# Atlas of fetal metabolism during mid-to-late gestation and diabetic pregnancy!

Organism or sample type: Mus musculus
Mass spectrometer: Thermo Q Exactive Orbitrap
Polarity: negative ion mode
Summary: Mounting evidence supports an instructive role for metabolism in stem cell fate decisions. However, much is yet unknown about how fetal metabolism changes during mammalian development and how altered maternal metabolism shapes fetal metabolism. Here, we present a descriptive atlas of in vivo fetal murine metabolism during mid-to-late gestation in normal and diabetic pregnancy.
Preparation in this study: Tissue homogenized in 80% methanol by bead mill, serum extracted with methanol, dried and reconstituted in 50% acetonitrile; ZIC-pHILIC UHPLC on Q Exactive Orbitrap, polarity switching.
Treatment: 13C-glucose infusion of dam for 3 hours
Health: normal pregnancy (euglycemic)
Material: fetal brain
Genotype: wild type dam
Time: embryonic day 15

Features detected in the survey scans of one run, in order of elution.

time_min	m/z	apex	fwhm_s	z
6.46	307.0657	9.6e4	28	-
6.46	142.9156	8.7e4	22	-
6.46	140.9176	8.3e4	22	-
6.46	309.0620	4.6e4	19	-
6.46	346.1162	4.6e4	22	-
6.46	158.9814	4.5e4	13	-
6.46	135.0064	4.2e4	31	-
6.46	301.0412	2.8e4	44	-
6.46	178.8137	2.4e4	13	-
6.46	437.0678	2.2e4	19	-
6.46	334.0450	1.9e4	16	-
6.51	80.9152	1.8e5	22	-
6.51	78.9173	1.5e5	29	-
6.51	192.9869	1.0e5	16	-
6.51	198.0701	9.7e4	16	-
6.51	359.0465	8.1e4	19	-
6.51	216.9526	6.7e4	16	-
6.51	257.8179	6.6e4	13	-
6.51	214.9545	6.4e4	13	-
6.51	255.8210	6.4e4	13	-
6.51	201.8005	5.8e4	16	-
6.51	252.9342	5.6e4	22	-
6.51	272.0533	5.6e4	22	-
6.51	254.9320	5.6e4	25	-
6.51	335.0405	4.3e4	22	-
6.51	205.0362	2.8e4	19	-
6.51	377.0570	2.8e4	16	-
6.51	333.0677	2.7e4	13	-
6.51	182.9289	2.6e4	22	-
6.51	315.9830	2.6e4	22	-
6.51	136.8613	2.2e4	13	-
6.51	274.0502	2.2e4	13	-
6.51	260.9789	2.0e4	13	-
6.51	258.9811	2.0e4	13	-
6.51	290.9895	1.5e4	16	-
6.57	160.8403	2.4e5	13	-
6.57	215.0313	9.9e4	26	-
6.57	164.8345	9.0e4	13	-
6.57	132.8662	6.8e4	32	-
6.57	159.5408	6.5e4	19	-
6.57	269.9607	5.6e4	22	-
6.57	282.1182	5.5e4	25	-
6.57	330.9174	5.3e4	16	-
6.57	330.0592	5.2e4	19	-
6.57	271.9588	4.9e4	25	-
6.57	196.0635	4.8e4	26	-
6.57	96.9429	4.2e4	16	-
6.57	357.0658	4.2e4	41	-
6.57	134.8633	3.9e4	29	-
6.57	96.9649	3.3e4	16	-
6.57	96.9713	2.7e4	13	-
6.57	74.9604	2.2e4	13	-
6.57	188.0662	2.0e4	16	-
6.57	253.0917	1.4e4	13	-
6.62	210.9813	1.9e5	38	-
6.62	248.0528	1.5e5	29	-
6.62	214.9950	8.9e4	26	-
6.62	92.9264	8.7e4	22	-
6.62	182.8982	7.5e4	22	-
6.62	94.9234	7.4e4	19	-
6.62	139.9828	7.1e4	29	-
6.62	180.9896	6.3e4	19	-
6.62	312.9071	5.9e4	16	-
6.62	224.9390	5.1e4	19	-
6.62	342.0728	4.7e4	19	-
6.62	226.9370	4.5e4	16	-
6.62	224.0114	4.3e4	22	-
6.62	217.0285	3.6e4	19	-
6.62	239.1136	3.3e4	16	-
6.62	96.9584	3.1e4	13	-
6.62	170.8317	3.1e4	13	-
6.62	211.0820	2.8e4	19	-
6.62	218.9396	2.6e4	16	-
6.62	268.9290	2.2e4	13	-
6.62	394.9564	1.5e4	13	-
6.67	254.8809	1.4e5	22	-
6.67	252.8828	1.2e5	22	-
6.67	325.0931	9.7e4	19	-
6.67	364.9832	6.4e4	28	-
6.67	182.9375	5.6e4	16	-
6.67	337.0398	4.6e4	25	-
6.67	306.0115	3.4e4	19	-
6.67	358.1241	3.3e4	19	-
6.67	285.5352	3.3e4	16	-
6.67	216.9921	3.3e4	22	-
6.67	227.0882	2.8e4	19	-
6.67	317.1075	2.7e4	13	-
6.67	347.1013	2.7e4	13	-
6.67	191.0657	2.7e4	19	-
6.72	299.9913	2.1e5	19	-
6.72	290.0870	1.7e5	16	-
6.72	346.0060	1.2e5	22	-
6.72	326.0633	1.1e5	13	-
6.72	572.0772	1.0e5	22	-
6.72	262.0729	9.6e4	19	-
6.72	423.9832	9.1e4	19	-
6.72	185.0108	8.9e4	19	-
6.72	301.9882	8.0e4	16	-
6.72	220.0568	7.5e4	16	-
6.72	262.9947	7.4e4	19	-
6.72	260.9966	7.3e4	19	-
6.72	332.0737	7.1e4	19	-
6.72	372.9689	6.9e4	25	-
6.72	453.1198	6.6e4	16	-
6.72	390.9798	6.0e4	22	-
6.72	242.0777	5.6e4	43	-
6.72	221.0511	4.7e4	26	-
6.72	304.0145	4.5e4	19	-
6.72	245.0059	4.2e4	31	-
6.72	345.0097	3.6e4	16	-
6.72	293.9960	3.5e4	35	-
6.72	227.1022	3.5e4	88	-
6.72	285.0444	3.1e4	13	-
6.72	246.0187	3.0e4	16	-
6.72	269.0140	2.8e4	13	-
6.72	353.0346	2.4e4	19	-
6.78	170.9953	2.1e5	25	-
6.78	223.0671	2.0e5	16	-
6.78	286.9107	1.6e5	25	-
6.78	321.0477	1.3e5	19	-
6.78	294.9921	1.3e5	40	-
6.78	178.0051	1.3e5	13	-
6.78	131.0446	1.1e5	19	-
6.78	300.0007	1.1e5	16	-
6.78	381.0295	1.0e5	28	-
6.78	187.0903	1.0e5	22	-
6.78	209.9326	9.7e4	19	-
6.78	308.1141	9.2e4	16	-
6.78	244.0218	9.0e4	22	-
6.78	263.0874	9.0e4	19	-
6.78	225.0640	8.0e4	16	-
6.78	247.0392	7.9e4	19	-
6.78	311.1073	7.8e4	16	-
6.78	228.0267	7.1e4	13	-
6.78	288.9077	7.0e4	22	-
6.78	339.0724	6.6e4	22	-
6.78	418.1103	6.0e4	16	-
6.78	206.0479	5.9e4	25	-
6.78	176.0550	5.7e4	19	-
6.78	132.0286	5.6e4	19	-
6.78	384.0765	5.5e4	16	-
6.78	210.0323	5.3e4	25	-
6.78	216.0497	5.0e4	16	-
6.78	264.0146	4.1e4	13	-
6.78	232.9233	3.7e4	22	-
6.78	211.9300	3.7e4	22	-
6.78	132.0650	3.7e4	16	-
6.78	179.0180	3.2e4	22	-
6.78	373.0973	2.8e4	13	-
6.83	377.0003	2.2e5	16	-
6.83	385.1140	2.2e5	16	1
6.83	74.0232	1.9e5	19	-
6.83	391.1077	1.7e5	16	-
6.83	72.0075	1.6e5	19	-
6.83	193.0119	1.5e5	13	-
6.83	395.0107	1.5e5	16	1
6.83	270.0278	1.4e5	22	-
6.83	195.0408	1.3e5	16	-
6.83	195.0779	1.2e5	22	-
6.83	158.0418	1.1e5	16	-
6.83	369.0145	1.1e5	16	-
6.83	276.0939	1.0e5	12	-
6.83	198.0597	9.1e4	19	-
6.83	318.0108	7.6e4	16	-
6.83	328.1234	7.5e4	12	-
6.83	329.1367	7.2e4	13	-
6.83	119.0464	6.8e4	16	-
6.83	177.0390	6.7e4	19	-
6.83	274.1763	6.6e4	19	-
6.83	384.1179	6.4e4	15	-
6.83	331.0703	6.0e4	19	-
6.83	341.0709	6.0e4	19	-
6.83	245.0938	5.0e4	12	-
6.83	195.0095	4.9e4	12	-
6.83	306.1488	4.7e4	12	-
6.83	482.1157	4.7e4	16	-
6.83	182.0207	4.7e4	16	-
6.83	391.1341	4.6e4	16	-
6.83	130.0130	4.6e4	28	-
6.83	174.0068	4.5e4	16	-
6.83	319.0020	4.3e4	12	-
6.83	247.0490	4.3e4	12	-
6.83	140.0312	4.3e4	12	-
6.83	209.0653	4.3e4	22	-
6.83	222.0233	4.0e4	12	-
6.83	227.0319	3.9e4	28	-
6.83	434.0589	3.9e4	16	-
6.83	189.0753	3.6e4	22	-
6.83	249.0555	3.5e4	19	-
6.83	182.9964	3.2e4	35	-
6.83	139.0054	3.1e4	19	-
6.83	184.0803	2.7e4	22	-
6.83	382.0611	2.6e4	22	-
6.83	89.0411	2.3e4	180	-
6.83	227.0838	2.2e4	25	-
6.83	191.0464	2.0e4	22	-
6.88	399.0931	2.1e5	16	-
6.88	142.9969	2.1e5	28	-
6.88	146.0442	1.7e5	19	-
6.88	118.0352	1.6e5	19	-
